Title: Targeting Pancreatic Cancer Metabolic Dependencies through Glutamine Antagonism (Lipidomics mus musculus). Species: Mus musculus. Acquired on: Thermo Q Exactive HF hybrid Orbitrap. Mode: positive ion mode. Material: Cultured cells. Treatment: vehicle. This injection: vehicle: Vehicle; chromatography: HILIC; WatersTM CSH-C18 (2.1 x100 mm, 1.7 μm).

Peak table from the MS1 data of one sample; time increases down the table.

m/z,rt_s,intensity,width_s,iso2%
618.619,982,1.0e5,5,-
872.710,982,7.4e4,5,-
796.576,982,2.1e4,71,-
575.504,982,1.7e4,8,-
737.750,982,1.3e4,9,-
865.714,984,7.8e4,5,-
763.635,984,5.4e4,15,-
1416.991,984,5.2e4,7,-
722.609,984,3.4e4,11,-
1422.950,984,2.3e4,5,-
629.548,985,2.2e4,5,-
395.311,985,1.6e4,213,-
1443.006,986,2.4e4,7,-
694.635,988,8.1e4,8,-
367.321,988,4.9e4,9,-
642.604,989,1.9e5,12,11
605.549,989,1.4e5,7,-
647.559,989,1.3e5,9,9
668.620,989,1.2e5,7,-
607.567,989,1.1e5,11,-
565.556,989,8.3e4,5,-
673.574,989,6.2e4,7,-
683.630,989,5.1e4,9,-
641.620,989,3.5e4,5,-
709.646,989,2.6e4,7,-
735.662,989,1.8e4,5,-
395.351,989,1.3e4,17,-
591.571,990,1.4e5,7,7
667.635,990,1.0e5,8,10
716.541,990,1.3e4,5,-
862.711,992,1.6e5,5,-
840.729,992,1.2e5,5,-
626.609,992,1.1e5,8,11
657.579,992,7.4e4,9,-
1393.378,992,3.9e4,5,-
693.651,992,3.8e4,9,-
1352.352,992,3.7e4,8,-
617.587,992,2.5e4,9,-
676.661,993,8.8e4,7,-
635.598,993,8.8e4,9,-
734.714,993,8.6e4,5,-
698.642,993,7.9e4,4,-
652.624,993,6.0e4,7,-
658.650,993,3.6e4,5,-
600.593,993,3.4e4,7,-
683.595,993,1.4e4,11,-
710.629,996,1.3e4,14,-
737.750,997,1.4e5,6,-
751.765,997,9.5e4,6,-
680.667,997,8.7e4,6,-
757.605,997,8.5e4,6,-
622.614,997,7.9e4,6,-
692.703,997,6.7e4,6,-
688.600,997,6.6e4,6,-
596.598,997,4.9e4,13,-
786.701,997,4.4e4,10,-
634.651,997,3.8e4,6,-
858.731,997,3.5e4,8,-
800.716,997,3.4e4,12,-
842.580,997,3.3e4,14,-
721.578,997,3.0e4,10,-
737.725,997,2.6e4,6,-
457.350,997,2.4e4,223,-
549.488,997,1.4e4,6,-
757.649,999,1.7e5,11,9
1419.006,999,1.5e5,6,41
699.596,999,1.4e5,10,8
1423.961,999,9.8e4,6,44
473.265,999,7.4e4,279,-
1401.980,999,5.8e4,6,-
575.503,999,5.4e4,7,-
1392.991,999,5.1e4,6,53
1445.945,999,4.7e4,6,44
1397.946,999,3.6e4,6,-
1467.926,999,2.7e4,6,-
736.644,999,1.8e4,12,-
1445.022,1000,9.0e4,7,44
832.716,1000,5.5e4,6,-
1449.978,1000,5.2e4,7,54
1427.997,1000,2.9e4,5,-
601.519,1000,2.0e4,5,-
707.463,1001,3.8e4,11,-
1471.960,1001,2.8e4,5,-
765.516,1001,1.4e4,8,-
1471.038,1002,3.1e4,5,40
879.756,1002,2.8e4,5,-
623.598,1002,1.6e4,7,-
1781.504,1004,5.6e4,5,83
1739.478,1004,4.6e4,5,-
1426.371,1004,3.7e4,9,-
725.641,1004,1.6e4,18,-
896.749,1005,1.2e5,5,-
1467.397,1005,3.0e4,9,-
684.614,1005,2.4e4,20,-
762.661,1005,1.4e4,15,-
674.643,1006,1.9e5,5,-
1433.023,1006,3.0e4,5,-
900.742,1008,2.9e4,5,-
664.661,1011,3.7e4,6,-
686.642,1011,2.7e4,7,-
383.331,1012,3.9e4,5,-
994.331,1013,1.4e5,7,85
721.478,1013,1.1e5,12,12
1036.358,1013,9.1e4,5,50
1035.358,1013,8.0e4,7,-
1447.038,1015,1.2e5,5,49
1451.993,1015,8.9e4,5,44
1421.023,1015,7.9e4,7,36
1425.978,1015,5.2e4,5,32
1430.012,1015,4.6e4,5,-
1473.976,1015,4.3e4,5,50
779.531,1015,4.2e4,13,-
575.503,1015,3.6e4,5,-
722.666,1015,3.4e4,7,-
603.535,1015,3.4e4,5,-
1403.995,1015,2.5e4,5,-
1447.963,1015,2.4e4,5,-
1495.957,1015,2.3e4,5,-
1395.007,1015,1.8e4,5,-
577.519,1015,1.7e4,5,-
727.622,1015,1.6e4,5,-
1542.417,1016,3.8e4,7,96
1473.053,1016,3.4e4,7,-
1500.389,1016,3.2e4,7,-
395.351,1016,2.9e4,9,-
696.651,1016,2.6e4,9,-
721.682,1016,2.6e4,7,-
1541.416,1016,2.2e4,5,-
670.635,1016,1.8e4,5,-
637.613,1017,1.2e5,8,-
659.595,1017,8.0e4,8,-
611.598,1017,7.0e4,5,-
695.666,1017,4.9e4,8,-
663.629,1017,4.9e4,7,-
633.580,1017,4.6e4,4,-
654.640,1017,4.2e4,8,-
685.611,1017,3.9e4,7,-
680.655,1017,3.3e4,7,-
619.603,1017,3.3e4,8,-
737.615,1017,2.7e4,63,-
593.587,1017,2.6e4,4,-
741.568,1017,2.3e4,68,-
669.651,1017,1.9e4,5,-
645.618,1017,1.6e4,5,-
882.734,1019,7.2e4,5,-
814.692,1019,1.4e4,11,-
953.275,1021,6.7e4,4,-
738.661,1021,5.9e4,7,-
1929.543,1021,4.5e4,4,-
712.646,1021,3.6e4,11,-
779.688,1021,3.2e4,5,-
753.672,1021,2.2e4,9,-
740.713,1021,1.3e4,8,-
694.719,1021,1.3e4,7,-
764.677,1023,1.0e5,9,14
678.676,1023,9.6e4,5,-
736.730,1023,8.6e4,5,-
700.658,1023,6.3e4,4,-
805.703,1023,6.1e4,9,-
520.312,1023,5.5e4,13,-
735.494,1023,5.0e4,15,-
351.251,1023,2.2e4,13,-
769.632,1023,1.8e4,8,-
455.189,1024,1.8e5,8,-
790.692,1024,7.1e4,17,19
534.328,1024,2.6e4,17,-
793.547,1024,1.9e4,13,-
390.184,1024,1.4e4,145,-
453.242,1024,1.3e4,19,-
831.719,1025,5.0e4,16,21
624.629,1025,3.2e4,13,-
1068.350,1027,6.8e4,5,100
1110.377,1027,5.2e4,5,-
1616.436,1027,3.0e4,8,105
1574.409,1027,2.1e4,7,-
1615.436,1027,1.7e4,5,-
1109.376,1028,4.5e4,5,-
736.613,1028,4.4e4,82,-
989.785,1029,6.8e4,5,-
1475.069,1029,5.2e4,7,39
1449.054,1029,4.7e4,7,-
1454.009,1029,3.0e4,5,-
603.535,1029,2.6e4,5,-
840.708,1029,2.5e4,7,-
1423.038,1029,2.4e4,5,-
868.616,1029,2.3e4,92,-
881.735,1029,1.6e4,8,-
795.648,1029,1.5e4,13,-
382.301,1029,1.3e4,60,-
892.741,1030,6.4e4,8,-
866.724,1030,6.1e4,5,-
907.750,1030,4.2e4,5,-
1480.025,1030,2.8e4,5,-
933.767,1032,4.2e4,8,-
680.692,1032,2.6e4,5,-
738.746,1032,1.6e4,5,-
724.718,1033,2.1e4,8,-
752.677,1033,1.4e4,9,-
778.691,1034,2.7e4,9,-
794.760,1034,1.6e4,7,-
